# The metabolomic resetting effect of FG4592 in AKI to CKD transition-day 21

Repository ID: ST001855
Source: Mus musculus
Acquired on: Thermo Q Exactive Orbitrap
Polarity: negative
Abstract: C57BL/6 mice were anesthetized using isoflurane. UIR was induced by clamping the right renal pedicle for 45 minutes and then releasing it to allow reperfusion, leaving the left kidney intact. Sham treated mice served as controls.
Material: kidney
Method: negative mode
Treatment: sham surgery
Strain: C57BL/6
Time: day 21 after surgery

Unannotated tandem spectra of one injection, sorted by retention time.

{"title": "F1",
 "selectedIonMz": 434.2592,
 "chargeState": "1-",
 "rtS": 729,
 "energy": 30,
 "peak_mz": [61.987,124.006,166.017,277.123,387.256,402.237,434.259],
 "rel": [0.5,11.1,2.3,1.5,0.6,0.9,100.0]}

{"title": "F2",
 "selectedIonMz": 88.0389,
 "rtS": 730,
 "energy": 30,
 "peak_mz": [57.986,59.012,63.931,71.012,88.039],
 "rel": [0.5,6.8,0.5,3.8,100.0]}

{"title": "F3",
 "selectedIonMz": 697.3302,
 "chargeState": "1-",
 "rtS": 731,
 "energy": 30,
 "peak_mz": [96.958,128.033,592.844,679.323,697.328],
 "rel": [1.6,0.9,0.9,1.1,100.0]}

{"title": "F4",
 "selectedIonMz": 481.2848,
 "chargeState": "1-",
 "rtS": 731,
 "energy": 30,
 "peak_mz": [77.038,96.959,116.927,124.006,196.037,281.249,282.252,283.263,284.267,481.286],
 "rel": [1.0,16.2,8.7,1.2,2.1,2.6,1.9,8.9,2.6,100.0]}

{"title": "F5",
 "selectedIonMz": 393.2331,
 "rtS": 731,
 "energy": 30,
 "peak_mz": [79.956,106.979],
 "rel": [100.0,92.1]}

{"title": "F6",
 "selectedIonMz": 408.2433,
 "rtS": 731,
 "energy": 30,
 "peak_mz": [79.956,94.979,96.959,228.984,325.220,334.969,336.967,349.208,372.943,408.247],
 "rel": [1.8,4.0,17.3,2.2,2.5,5.2,6.1,2.1,2.4,100.0]}

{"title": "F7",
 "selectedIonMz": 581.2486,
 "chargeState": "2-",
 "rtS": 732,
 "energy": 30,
 "peak_mz": [92.674,103.452,113.023,140.644,188.321,581.243,673.526,730.824,773.609,1145.900],
 "rel": [37.3,17.2,21.9,19.4,18.0,100.0,18.8,18.1,21.1,19.9]}

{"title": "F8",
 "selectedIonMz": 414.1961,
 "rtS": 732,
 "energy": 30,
 "peak_mz": [52.913,82.884,124.006,232.913,414.195],
 "rel": [4.4,5.4,20.9,5.9,100.0]}

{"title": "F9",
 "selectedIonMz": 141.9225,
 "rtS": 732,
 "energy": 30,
 "peak_mz": [99.924,100.925,109.933,141.923],
 "rel": [100.0,7.3,7.3,12.4]}

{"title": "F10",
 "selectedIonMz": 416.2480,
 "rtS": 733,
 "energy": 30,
 "peak_mz": [79.956,96.959,124.006,416.250],
 "rel": [1.6,0.8,2.3,100.0]}

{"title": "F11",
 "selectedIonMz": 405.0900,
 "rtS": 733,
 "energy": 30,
 "peak_mz": [79.956,106.979,124.006,226.987,269.035],
 "rel": [32.5,24.8,28.2,100.0,78.4]}

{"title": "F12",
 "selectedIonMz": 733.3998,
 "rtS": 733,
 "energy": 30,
 "peak_mz": [125.035,341.246,581.333,599.345,611.342,629.352,641.356,659.361,689.374,703.388],
 "rel": [18.7,16.1,20.3,73.0,19.5,100.0,16.1,76.0,18.3,15.0]}

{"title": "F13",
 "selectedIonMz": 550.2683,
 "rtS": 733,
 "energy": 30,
 "peak_mz": [59.012,61.987,115.039,116.927,131.034,136.002,153.172,255.233,359.083],
 "rel": [13.0,26.1,100.0,31.6,12.8,13.9,14.4,26.1,15.7]}

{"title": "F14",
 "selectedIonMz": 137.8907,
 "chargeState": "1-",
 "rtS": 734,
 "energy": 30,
 "peak_mz": [65.997,93.033,93.044,94.029,94.036,94.048,99.924,109.003,111.007,137.891],
 "rel": [7.5,82.4,19.6,17.5,9.6,5.9,9.5,35.6,6.1,100.0]}

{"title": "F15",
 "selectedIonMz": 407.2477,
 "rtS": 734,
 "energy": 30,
 "peak_mz": [79.956,94.979,96.959,226.986,228.983,271.034,298.992,325.222,334.969,407.252],
 "rel": [4.9,6.1,17.1,5.1,7.6,6.7,6.5,13.5,10.4,100.0]}

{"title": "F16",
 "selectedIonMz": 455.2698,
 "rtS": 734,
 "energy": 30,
 "peak_mz": [59.017,61.987,96.958,147.091,151.928,235.918,256.233,391.236,409.246,455.270],
 "rel": [0.7,5.2,5.6,0.7,0.8,0.6,0.8,7.8,6.5,100.0]}

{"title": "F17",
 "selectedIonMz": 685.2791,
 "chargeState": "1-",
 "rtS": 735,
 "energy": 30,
 "peak_mz": [78.958,152.995,171.006,303.234,457.238],
 "rel": [37.9,100.0,69.1,8.2,5.9]}

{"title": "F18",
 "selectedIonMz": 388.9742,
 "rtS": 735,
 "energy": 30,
 "peak_mz": [63.961,96.959,114.925,124.006,279.047,315.023,316.031,317.022,351.000,352.998],
 "rel": [9.4,100.0,26.2,11.2,38.5,50.8,11.6,75.4,12.2,50.1]}

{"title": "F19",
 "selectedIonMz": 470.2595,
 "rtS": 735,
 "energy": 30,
 "peak_mz": [61.987,62.014,69.028,93.886,124.006,141.820,166.017,221.895,433.656,470.259],
 "rel": [4.1,2.4,2.0,2.3,10.4,2.1,3.0,2.2,2.6,100.0]}

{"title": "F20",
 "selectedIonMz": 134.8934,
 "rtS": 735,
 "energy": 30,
 "peak_mz": [92.024,99.924,107.035,134.894],
 "rel": [7.7,1.5,0.7,100.0]}

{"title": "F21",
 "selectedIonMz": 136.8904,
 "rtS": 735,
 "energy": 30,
 "peak_mz": [65.997,80.963,92.049,93.033,93.044,94.029,99.924,108.044,109.003,136.891],
 "rel": [0.8,1.0,0.8,18.6,5.8,1.6,1.5,0.8,7.0,100.0]}

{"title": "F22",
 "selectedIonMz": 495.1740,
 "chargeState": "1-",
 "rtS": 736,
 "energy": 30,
 "peak_mz": [115.920,116.927,122.975,142.943,206.906,393.233,395.191],
 "rel": [41.0,50.4,4.7,100.0,29.7,10.9,7.6]}

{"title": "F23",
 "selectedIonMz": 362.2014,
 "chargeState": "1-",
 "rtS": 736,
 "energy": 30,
 "peak_mz": [61.987,79.956,124.006,228.983,271.034,308.198,362.202],
 "rel": [1.1,0.7,0.9,0.7,0.8,0.5,100.0]}

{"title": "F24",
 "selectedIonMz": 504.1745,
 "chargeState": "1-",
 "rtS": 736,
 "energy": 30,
 "peak_mz": [115.919,116.927,164.895,307.265,386.240,402.233,504.174],
 "rel": [36.6,100.0,63.2,4.3,4.2,38.9,13.7]}

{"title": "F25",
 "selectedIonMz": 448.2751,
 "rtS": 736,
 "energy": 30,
 "peak_mz": [124.006,166.017,269.035,270.036,271.033,448.275],
 "rel": [12.1,4.0,21.5,11.5,4.8,100.0]}

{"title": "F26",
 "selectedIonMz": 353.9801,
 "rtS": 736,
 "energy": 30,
 "peak_mz": [77.954,87.999,88.039,96.959,122.947,137.996,153.991,263.925,341.730,353.980],
 "rel": [2.3,19.5,11.3,25.4,3.1,3.3,2.4,2.5,2.8,100.0]}

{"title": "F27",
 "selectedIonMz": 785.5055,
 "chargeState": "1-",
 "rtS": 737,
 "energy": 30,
 "peak_mz": [349.276,392.249,393.252],
 "rel": [4.4,100.0,8.2]}

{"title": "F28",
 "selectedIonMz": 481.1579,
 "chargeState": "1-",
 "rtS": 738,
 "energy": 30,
 "peak_mz": [61.987,96.959,115.919,116.927,255.234,281.250,282.253,283.264,284.268,379.217],
 "rel": [6.7,17.6,17.8,100.0,5.1,8.5,9.7,35.1,8.8,17.9]}

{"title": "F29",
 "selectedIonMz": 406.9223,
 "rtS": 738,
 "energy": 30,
 "peak_mz": [96.959,226.988,227.987,228.984,270.036,271.032,298.993,325.220,334.968,370.946],
 "rel": [100.0,59.5,48.6,54.3,48.5,57.6,47.7,71.6,83.7,47.5]}

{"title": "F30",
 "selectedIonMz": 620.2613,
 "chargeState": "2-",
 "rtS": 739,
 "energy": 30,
 "peak_mz": [92.672,113.023,471.218,581.242,581.748,961.445,1137.505,1181.510,1182.515,1183.495],
 "rel": [4.2,16.8,4.2,24.0,6.0,5.4,6.0,100.0,53.9,12.9]}

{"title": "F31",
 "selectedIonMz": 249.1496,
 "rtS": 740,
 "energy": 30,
 "peak_mz": [205.159,206.162,249.150],
 "rel": [9.0,0.5,100.0]}

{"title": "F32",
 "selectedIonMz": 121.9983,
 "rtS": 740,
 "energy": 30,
 "peak_mz": [65.997,94.028,94.979,95.012,121.999],
 "rel": [16.0,100.0,10.2,21.2,10.3]}

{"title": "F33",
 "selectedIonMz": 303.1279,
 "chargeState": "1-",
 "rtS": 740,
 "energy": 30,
 "peak_mz": [96.959,125.035,303.128],
 "rel": [35.5,2.8,100.0]}

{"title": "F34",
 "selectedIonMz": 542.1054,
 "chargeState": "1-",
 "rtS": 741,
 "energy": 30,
 "peak_mz": [61.987,255.233,256.237],
 "rel": [100.0,7.1,10.5]}

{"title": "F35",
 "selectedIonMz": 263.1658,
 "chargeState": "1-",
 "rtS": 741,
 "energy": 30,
 "peak_mz": [56.007,66.884,96.958,219.176,220.179,263.166],
 "rel": [0.6,0.7,3.2,10.9,0.9,100.0]}

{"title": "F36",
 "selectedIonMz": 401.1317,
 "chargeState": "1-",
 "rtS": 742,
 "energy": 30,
 "peak_mz": [251.024,269.034,270.035],
 "rel": [8.7,100.0,9.9]}

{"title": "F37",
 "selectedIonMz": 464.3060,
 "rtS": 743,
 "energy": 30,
 "peak_mz": [61.987,464.307],
 "rel": [100.0,37.3]}

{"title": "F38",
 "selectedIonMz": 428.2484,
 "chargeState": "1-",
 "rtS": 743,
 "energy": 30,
 "peak_mz": [61.987,79.956,96.959,124.006,144.906,270.069,377.996,428.249],
 "rel": [3.0,1.3,1.5,1.1,0.7,0.6,0.8,100.0]}

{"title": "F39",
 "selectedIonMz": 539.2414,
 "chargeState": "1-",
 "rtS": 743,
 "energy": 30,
 "peak_mz": [98.023,146.060,227.108,228.111,255.233,274.882,301.146,326.141,327.143],
 "rel": [4.5,7.2,85.6,5.2,25.2,6.7,10.2,100.0,9.5]}

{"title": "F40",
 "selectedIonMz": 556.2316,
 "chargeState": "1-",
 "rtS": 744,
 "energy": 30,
 "peak_mz": [61.987],
 "rel": [100.0]}

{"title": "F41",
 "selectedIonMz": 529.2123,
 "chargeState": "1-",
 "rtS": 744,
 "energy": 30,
 "peak_mz": [61.987,68.053,119.044,150.907,267.812,305.027,305.250,326.140,331.264,332.267],
 "rel": [51.0,27.3,31.9,36.5,33.1,30.6,35.3,53.4,100.0,65.7]}

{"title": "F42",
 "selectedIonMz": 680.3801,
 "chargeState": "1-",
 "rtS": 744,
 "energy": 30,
 "peak_mz": [95.049,97.028,121.028,139.039,157.050,224.070,255.234,277.145,278.150,480.311],
 "rel": [9.2,12.0,45.8,45.6,12.4,11.7,100.0,41.2,11.5,39.5]}

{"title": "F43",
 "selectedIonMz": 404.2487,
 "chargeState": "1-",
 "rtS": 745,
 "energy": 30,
 "peak_mz": [61.987,79.956,124.006,226.987,269.035,404.249],
 "rel": [0.8,0.7,2.4,5.1,5.3,100.0]}

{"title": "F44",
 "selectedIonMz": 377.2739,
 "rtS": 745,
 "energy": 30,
 "peak_mz": [73.990,99.924,108.020,115.919,116.927,219.947,224.949,264.945,365.070,366.074],
 "rel": [5.5,44.4,9.7,9.0,68.7,13.5,6.8,9.0,100.0,8.2]}

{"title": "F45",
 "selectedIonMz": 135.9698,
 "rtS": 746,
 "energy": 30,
 "peak_mz": [80.963,92.024,92.049,93.033,93.044,99.924,105.959,108.044,109.003,135.970],
 "rel": [8.4,33.4,7.2,46.3,10.2,15.4,5.4,5.1,39.1,100.0]}

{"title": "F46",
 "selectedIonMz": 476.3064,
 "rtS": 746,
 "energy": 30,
 "peak_mz": [52.922,52.924,116.927,279.235,416.250,476.307],
 "rel": [1.1,4.4,0.6,0.6,1.8,100.0]}

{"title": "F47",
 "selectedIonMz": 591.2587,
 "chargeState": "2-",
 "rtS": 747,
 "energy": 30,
 "peak_mz": [85.028,101.023,113.023,472.224,582.253,582.755,783.402,784.405,945.454,963.465],
 "rel": [41.7,30.2,92.6,29.3,100.0,61.1,66.5,26.6,37.2,50.1]}

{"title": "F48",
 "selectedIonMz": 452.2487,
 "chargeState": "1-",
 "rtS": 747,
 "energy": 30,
 "peak_mz": [61.987,79.956,124.006,196.038,255.233,256.237,300.128,452.248],
 "rel": [7.2,3.1,3.1,6.9,56.8,3.5,2.5,100.0]}

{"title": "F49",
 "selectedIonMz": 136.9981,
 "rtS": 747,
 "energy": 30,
 "peak_mz": [65.997,80.963,92.049,93.033,93.044,94.028,99.924,109.003],
 "rel": [9.4,6.5,5.8,100.0,29.5,11.4,17.9,69.8]}

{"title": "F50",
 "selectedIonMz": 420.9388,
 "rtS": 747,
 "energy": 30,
 "peak_mz": [61.987,96.959,114.925,277.031,281.262,313.008,339.198,348.985,377.319,384.962],
 "rel": [93.9,85.7,21.7,7.7,5.2,48.0,5.6,100.0,6.5,56.5]}

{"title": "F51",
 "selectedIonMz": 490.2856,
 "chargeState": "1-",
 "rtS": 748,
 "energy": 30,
 "peak_mz": [61.987,406.265,430.264,431.267,490.285],
 "rel": [4.3,15.8,92.8,11.6,100.0]}

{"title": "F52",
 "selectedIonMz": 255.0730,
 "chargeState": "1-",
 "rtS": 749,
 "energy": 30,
 "peak_mz": [56.920,69.966,106.087,181.071,219.846],
 "rel": [5.0,5.1,6.3,7.7,100.0]}

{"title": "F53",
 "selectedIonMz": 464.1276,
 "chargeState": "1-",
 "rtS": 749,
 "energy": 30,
 "peak_mz": [61.987],
 "rel": [100.0]}

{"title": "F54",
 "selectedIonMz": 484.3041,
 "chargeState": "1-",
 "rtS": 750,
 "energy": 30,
 "peak_mz": [61.987,82.953,377.319,421.308,422.313],
 "rel": [100.0,29.7,4.6,52.8,6.3]}

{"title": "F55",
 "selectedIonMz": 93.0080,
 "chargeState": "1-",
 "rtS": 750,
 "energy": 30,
 "peak_mz": [65.013,65.997,93.008],
 "rel": [31.5,15.4,100.0]}

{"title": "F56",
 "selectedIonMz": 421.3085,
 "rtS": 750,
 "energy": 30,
 "peak_mz": [61.987,96.959,112.075,197.165,281.260,313.009,348.985,377.318,384.962,421.310],
 "rel": [32.7,9.1,8.3,7.3,9.6,5.6,9.1,12.1,5.0,100.0]}

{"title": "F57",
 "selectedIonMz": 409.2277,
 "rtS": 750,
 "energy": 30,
 "peak_mz": [61.986,94.979,152.994,349.206,350.209,391.236,409.224],
 "rel": [2.4,8.4,2.6,45.4,5.3,4.7,100.0]}

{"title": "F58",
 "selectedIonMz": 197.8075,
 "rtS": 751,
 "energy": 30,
 "peak_mz": [72.008,125.015,130.991,151.060,160.841,162.838,181.006,197.808],
 "rel": [14.1,8.2,6.5,11.5,30.2,77.5,27.9,100.0]}

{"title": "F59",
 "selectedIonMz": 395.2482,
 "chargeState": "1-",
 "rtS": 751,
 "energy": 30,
 "peak_mz": [61.987,62.034,79.956,94.979,116.927,161.945,305.667,345.853,349.011,395.249],
 "rel": [7.2,0.8,0.9,3.9,0.8,0.8,1.1,1.0,1.4,100.0]}

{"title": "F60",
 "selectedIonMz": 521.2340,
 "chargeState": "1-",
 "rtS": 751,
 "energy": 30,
 "peak_mz": [82.953,99.924,101.023,115.919,116.920,116.927,375.302,388.970,436.284,473.213],
 "rel": [58.1,6.6,6.1,100.0,7.9,24.6,9.0,6.1,16.0,5.2]}

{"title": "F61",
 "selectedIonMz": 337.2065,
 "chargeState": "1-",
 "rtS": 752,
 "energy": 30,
 "peak_mz": [56.916,61.986,61.989,62.084,96.959,100.112,304.150,337.206],
 "rel": [1.1,7.6,1.3,1.2,11.7,1.2,1.4,100.0]}

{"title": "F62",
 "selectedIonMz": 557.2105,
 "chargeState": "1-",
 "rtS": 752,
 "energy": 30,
 "peak_mz": [61.987,116.927,134.894],
 "rel": [6.1,11.9,100.0]}

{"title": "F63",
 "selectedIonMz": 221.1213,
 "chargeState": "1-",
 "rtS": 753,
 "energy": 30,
 "peak_mz": [71.049,77.920,121.028,124.039,134.036,137.047,206.022,208.780],
 "rel": [42.9,21.5,36.0,28.5,100.0,24.0,44.2,26.1]}

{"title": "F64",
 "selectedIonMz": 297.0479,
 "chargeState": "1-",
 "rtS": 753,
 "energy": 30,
 "peak_mz": [149.009,264.985,265.987,281.017,282.017,282.996,297.048],
 "rel": [30.8,13.9,1.3,30.2,3.3,4.3,100.0]}

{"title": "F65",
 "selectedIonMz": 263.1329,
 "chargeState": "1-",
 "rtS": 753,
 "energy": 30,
 "peak_mz": [96.959,263.133],
 "rel": [100.0,36.6]}

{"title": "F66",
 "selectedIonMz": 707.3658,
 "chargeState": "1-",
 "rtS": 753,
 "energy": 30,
 "peak_mz": [305.226,306.229],
 "rel": [100.0,7.3]}

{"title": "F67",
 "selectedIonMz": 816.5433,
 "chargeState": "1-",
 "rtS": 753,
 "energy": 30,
 "peak_mz": [168.042,255.233,293.213,294.218,307.229],
 "rel": [5.9,54.6,100.0,8.0,6.8]}

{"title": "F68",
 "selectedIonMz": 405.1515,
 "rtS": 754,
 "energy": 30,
 "peak_mz": [78.957,115.919,116.927,179.891,196.894,226.987,229.054,269.034,277.031,405.151],
 "rel": [28.5,35.0,13.3,52.8,54.1,75.2,10.8,62.9,100.0,56.8]}

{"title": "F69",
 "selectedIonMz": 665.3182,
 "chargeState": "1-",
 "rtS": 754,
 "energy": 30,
 "peak_mz": [305.226,306.229],
 "rel": [100.0,6.8]}

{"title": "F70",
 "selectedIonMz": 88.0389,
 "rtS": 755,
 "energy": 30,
 "peak_mz": [59.012,71.012,88.039],
 "rel": [5.7,2.6,100.0]}

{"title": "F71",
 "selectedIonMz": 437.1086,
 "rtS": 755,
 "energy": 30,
 "peak_mz": [78.958,140.011,152.995,196.038,197.041,239.238,240.241,269.035,375.231,376.235],
 "rel": [43.0,50.6,5.7,100.0,6.8,36.3,10.0,4.5,10.9,4.5]}

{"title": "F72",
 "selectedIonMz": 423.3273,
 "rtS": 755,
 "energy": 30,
 "peak_mz": [61.987,96.959,205.159,313.008,315.006,325.250,348.986,350.981,386.960,423.328],
 "rel": [46.1,13.9,22.3,6.8,4.3,13.9,7.8,12.6,8.1,100.0]}

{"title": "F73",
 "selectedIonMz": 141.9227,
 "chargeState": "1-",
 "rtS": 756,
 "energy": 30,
 "peak_mz": [99.924,100.924,109.933,141.923],
 "rel": [100.0,6.5,12.7,11.8]}

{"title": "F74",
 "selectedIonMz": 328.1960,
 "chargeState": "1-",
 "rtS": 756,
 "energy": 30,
 "peak_mz": [211.134,250.218,251.221],
 "rel": [7.3,100.0,7.6]}

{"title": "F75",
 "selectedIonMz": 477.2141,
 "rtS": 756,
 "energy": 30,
 "peak_mz": [196.037,281.249],
 "rel": [10.3,100.0]}

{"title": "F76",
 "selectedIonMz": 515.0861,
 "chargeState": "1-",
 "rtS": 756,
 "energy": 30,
 "peak_mz": [68.994,112.984,305.225,347.012,348.012,461.100],
 "rel": [5.3,15.1,9.5,100.0,11.8,15.4]}

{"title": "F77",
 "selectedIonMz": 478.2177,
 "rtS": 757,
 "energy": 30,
 "peak_mz": [196.038,281.249,282.253],
 "rel": [11.7,100.0,8.1]}

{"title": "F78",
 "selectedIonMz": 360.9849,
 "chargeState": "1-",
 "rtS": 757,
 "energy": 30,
 "peak_mz": [226.987,227.988,228.984,249.991,269.034,270.035,271.032,287.989,325.221,360.985],
 "rel": [8.3,10.7,13.5,11.6,5.2,8.8,13.7,86.7,11.5,100.0]}

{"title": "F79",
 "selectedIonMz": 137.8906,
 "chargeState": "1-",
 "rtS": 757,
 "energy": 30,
 "peak_mz": [65.997,66.033,93.033,93.044,94.028,94.036,99.924,109.003,111.007,137.891],
 "rel": [6.2,2.4,45.5,10.9,10.0,4.0,9.9,41.2,2.3,100.0]}

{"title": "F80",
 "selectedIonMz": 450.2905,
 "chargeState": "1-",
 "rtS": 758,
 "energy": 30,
 "peak_mz": [50.033,61.986,124.006,166.017,269.034,270.035,271.033,272.034,414.189,450.291],
 "rel": [4.4,1.2,17.7,6.9,3.5,3.2,12.2,4.8,0.9,100.0]}

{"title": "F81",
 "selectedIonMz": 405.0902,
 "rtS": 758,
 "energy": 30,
 "peak_mz": [61.987,196.894,226.987,227.987,244.998,269.035,270.036,277.031,287.046,359.086],
 "rel": [6.2,5.1,100.0,9.0,8.6,74.6,8.5,8.8,5.8,8.6]}

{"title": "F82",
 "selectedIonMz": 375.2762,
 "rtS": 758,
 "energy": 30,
 "peak_mz": [53.552,56.211,57.865,61.987,65.460,65.621,87.853,125.180,142.273,203.207],
 "rel": [70.9,81.0,71.7,100.0,81.2,75.5,78.4,99.3,75.0,83.4]}

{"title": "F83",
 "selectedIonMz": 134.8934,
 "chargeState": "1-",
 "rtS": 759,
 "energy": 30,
 "peak_mz": [92.024,99.924,134.894],
 "rel": [4.1,1.2,100.0]}

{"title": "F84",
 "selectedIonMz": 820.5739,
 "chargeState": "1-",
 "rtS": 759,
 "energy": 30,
 "peak_mz": [168.042,255.233,256.237,281.250,297.244,298.248,418.264,480.310],
 "rel": [4.0,47.6,6.5,7.6,100.0,5.7,10.2,5.5]}

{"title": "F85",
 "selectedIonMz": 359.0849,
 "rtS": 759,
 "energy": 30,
 "peak_mz": [208.976,226.987,227.009,227.986,251.023,269.035,270.035,323.205],
 "rel": [12.0,100.0,4.2,8.6,8.0,80.1,4.0,6.9]}

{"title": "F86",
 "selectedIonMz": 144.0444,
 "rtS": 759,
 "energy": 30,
 "peak_mz": [99.924,100.925,100.932,101.923,115.919,144.044],
 "rel": [17.3,8.5,5.3,20.5,100.0,44.4]}

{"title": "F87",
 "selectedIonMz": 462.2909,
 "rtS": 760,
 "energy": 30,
 "peak_mz": [61.987,96.958,103.038,124.006,152.994,166.017,279.235,329.001,430.262,462.292],
 "rel": [2.0,2.1,1.4,24.6,1.1,8.7,1.2,1.3,1.3,100.0]}

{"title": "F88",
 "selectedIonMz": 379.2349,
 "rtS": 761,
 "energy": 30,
 "peak_mz": [99.996,116.927,181.160,275.152,333.230,334.232,335.904],
 "rel": [4.1,4.6,5.9,9.2,100.0,6.3,5.3]}

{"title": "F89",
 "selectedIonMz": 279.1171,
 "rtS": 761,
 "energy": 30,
 "peak_mz": [59.012,79.956,96.959,115.919,121.028,122.031,232.925,279.117],
 "rel": [9.0,43.7,82.2,12.0,100.0,52.1,37.0,90.7]}

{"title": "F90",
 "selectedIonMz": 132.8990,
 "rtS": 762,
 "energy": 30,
 "peak_mz": [90.008,107.035,115.003,115.919,116.920,132.899],
 "rel": [4.9,4.8,4.8,80.6,5.4,100.0]}

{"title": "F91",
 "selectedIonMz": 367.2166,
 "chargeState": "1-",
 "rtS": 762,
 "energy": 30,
 "peak_mz": [79.956,80.963,94.979,349.206,367.217],
 "rel": [1.4,1.3,10.9,1.6,100.0]}

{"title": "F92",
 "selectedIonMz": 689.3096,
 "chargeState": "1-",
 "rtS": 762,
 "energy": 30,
 "peak_mz": [78.958,152.995,171.006,255.233,283.265,307.266,388.969,461.267,503.056],
 "rel": [42.2,100.0,76.9,13.1,4.4,5.1,12.7,10.1,5.6]}

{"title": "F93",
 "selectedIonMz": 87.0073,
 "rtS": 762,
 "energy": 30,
 "peak_mz": [59.012,71.012,87.007],
 "rel": [5.8,3.9,100.0]}

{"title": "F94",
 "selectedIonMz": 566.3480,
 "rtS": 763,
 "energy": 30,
 "peak_mz": [152.994,281.249,282.253],
 "rel": [4.7,100.0,10.5]}

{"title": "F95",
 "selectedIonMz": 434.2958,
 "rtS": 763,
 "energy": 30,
 "peak_mz": [61.987,79.956,96.958,124.007,152.995,327.023,363.003,367.218,434.295],
 "rel": [0.7,0.7,1.0,0.5,2.2,0.8,0.7,0.6,100.0]}

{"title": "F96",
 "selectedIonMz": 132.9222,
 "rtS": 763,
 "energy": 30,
 "peak_mz": [90.008,107.035,115.002,115.919,116.920,132.921],
 "rel": [6.9,6.2,5.8,100.0,7.3,9.1]}

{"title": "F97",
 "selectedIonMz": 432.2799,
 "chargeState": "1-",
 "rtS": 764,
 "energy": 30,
 "peak_mz": [79.956,124.006,432.280],
 "rel": [0.7,0.5,100.0]}

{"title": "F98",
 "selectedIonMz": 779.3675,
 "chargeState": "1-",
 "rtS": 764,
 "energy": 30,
 "peak_mz": [227.108,228.111,255.233,301.146,357.172,585.290,659.321],
 "rel": [100.0,9.7,11.1,17.4,4.1,13.7,8.8]}

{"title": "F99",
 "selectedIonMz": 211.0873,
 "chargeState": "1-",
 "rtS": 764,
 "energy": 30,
 "peak_mz": [92.049,153.055],
 "rel": [100.0,6.3]}

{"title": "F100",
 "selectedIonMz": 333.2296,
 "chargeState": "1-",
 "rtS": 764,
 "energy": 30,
 "peak_mz": [147.116,154.946,172.957,275.151,276.152,333.230],
 "rel": [7.5,40.3,6.7,100.0,9.5,98.0]}

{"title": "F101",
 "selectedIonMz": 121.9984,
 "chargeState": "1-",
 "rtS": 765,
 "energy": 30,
 "peak_mz": [61.987,65.997,66.033,94.028,94.979,95.012,95.024,121.999],
 "rel": [4.2,22.1,7.6,100.0,8.5,22.2,4.4,15.0]}

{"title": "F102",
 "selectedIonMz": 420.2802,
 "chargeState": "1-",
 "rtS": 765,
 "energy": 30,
 "peak_mz": [79.956,106.979,420.280],
 "rel": [0.7,0.5,100.0]}

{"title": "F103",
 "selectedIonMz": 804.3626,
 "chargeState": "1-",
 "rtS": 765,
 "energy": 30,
 "peak_mz": [227.108,255.233,279.234,280.237,281.249,301.145,382.166,566.292,610.289,640.328],
 "rel": [100.0,35.7,35.3,27.1,42.8,18.0,11.4,25.4,7.8,8.9]}

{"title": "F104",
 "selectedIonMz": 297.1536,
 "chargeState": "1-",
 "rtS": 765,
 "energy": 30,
 "peak_mz": [149.008,183.011,297.154],
 "rel": [0.7,3.9,100.0]}

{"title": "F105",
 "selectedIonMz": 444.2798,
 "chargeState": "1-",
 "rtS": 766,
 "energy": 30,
 "peak_mz": [67.002,79.956,82.953,84.007,84.949,251.293,444.280],
 "rel": [0.9,1.1,6.1,1.2,3.7,0.9,100.0]}

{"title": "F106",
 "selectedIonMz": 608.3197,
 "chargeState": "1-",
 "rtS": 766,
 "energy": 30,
 "peak_mz": [112.984,113.023,152.995,255.234],
 "rel": [100.0,4.3,6.0,4.7]}

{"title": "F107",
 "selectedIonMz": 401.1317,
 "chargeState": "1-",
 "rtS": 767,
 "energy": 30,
 "peak_mz": [251.023,269.034,270.035,287.045],
 "rel": [8.0,100.0,8.5,4.4]}

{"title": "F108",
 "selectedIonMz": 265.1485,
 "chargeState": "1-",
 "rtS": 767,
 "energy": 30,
 "peak_mz": [96.959,265.149],
 "rel": [24.4,100.0]}

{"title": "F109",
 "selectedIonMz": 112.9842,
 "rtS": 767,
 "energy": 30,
 "peak_mz": [68.994,69.033,85.003,85.028,112.985],
 "rel": [100.0,4.6,9.0,11.8,6.5]}

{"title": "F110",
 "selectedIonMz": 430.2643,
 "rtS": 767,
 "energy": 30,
 "peak_mz": [61.987,79.956,115.919,124.006,274.113,430.264],
 "rel": [0.6,0.6,0.6,3.3,1.7,100.0]}

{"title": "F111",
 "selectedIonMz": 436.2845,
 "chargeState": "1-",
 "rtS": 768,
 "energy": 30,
 "peak_mz": [78.958,140.011,152.995,196.038,239.238,375.231,436.284],
 "rel": [35.0,46.6,5.1,89.6,35.4,10.5,100.0]}

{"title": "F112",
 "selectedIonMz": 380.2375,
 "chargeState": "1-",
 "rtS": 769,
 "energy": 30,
 "peak_mz": [275.151,276.152,333.230,334.232,335.229],
 "rel": [27.8,14.0,100.0,69.2,13.8]}

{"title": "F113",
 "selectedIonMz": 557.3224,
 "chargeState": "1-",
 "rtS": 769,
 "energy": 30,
 "peak_mz": [61.987,152.995,255.234,281.248,557.319],
 "rel": [100.0,5.4,9.5,5.3,7.8]}

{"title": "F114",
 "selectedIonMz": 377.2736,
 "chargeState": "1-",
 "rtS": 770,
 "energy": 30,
 "peak_mz": [60.887,62.950,94.979,135.832],
 "rel": [19.2,21.5,100.0,23.4]}

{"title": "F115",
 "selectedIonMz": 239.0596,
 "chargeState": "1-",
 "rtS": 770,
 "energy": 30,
 "peak_mz": [91.021,223.028,224.029],
 "rel": [8.3,100.0,10.9]}

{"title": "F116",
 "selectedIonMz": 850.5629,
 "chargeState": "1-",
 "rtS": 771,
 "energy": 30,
 "peak_mz": [168.042,224.069,229.196,255.233,256.238,279.234,283.243,303.233,327.234,480.310],
 "rel": [13.0,9.4,7.1,100.0,4.5,10.6,39.5,16.3,54.3,8.1]}

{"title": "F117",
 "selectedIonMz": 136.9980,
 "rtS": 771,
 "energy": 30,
 "peak_mz": [65.997,93.033,93.044,94.028,99.925,109.003],
 "rel": [10.6,100.0,32.6,9.8,18.3,82.2]}

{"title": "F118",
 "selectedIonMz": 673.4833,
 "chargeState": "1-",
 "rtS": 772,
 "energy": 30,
 "peak_mz": [78.958,96.968,152.995,255.234,256.237,281.250,282.253,283.266],
 "rel": [46.4,7.5,91.9,100.0,10.9,94.9,7.5,4.3]}
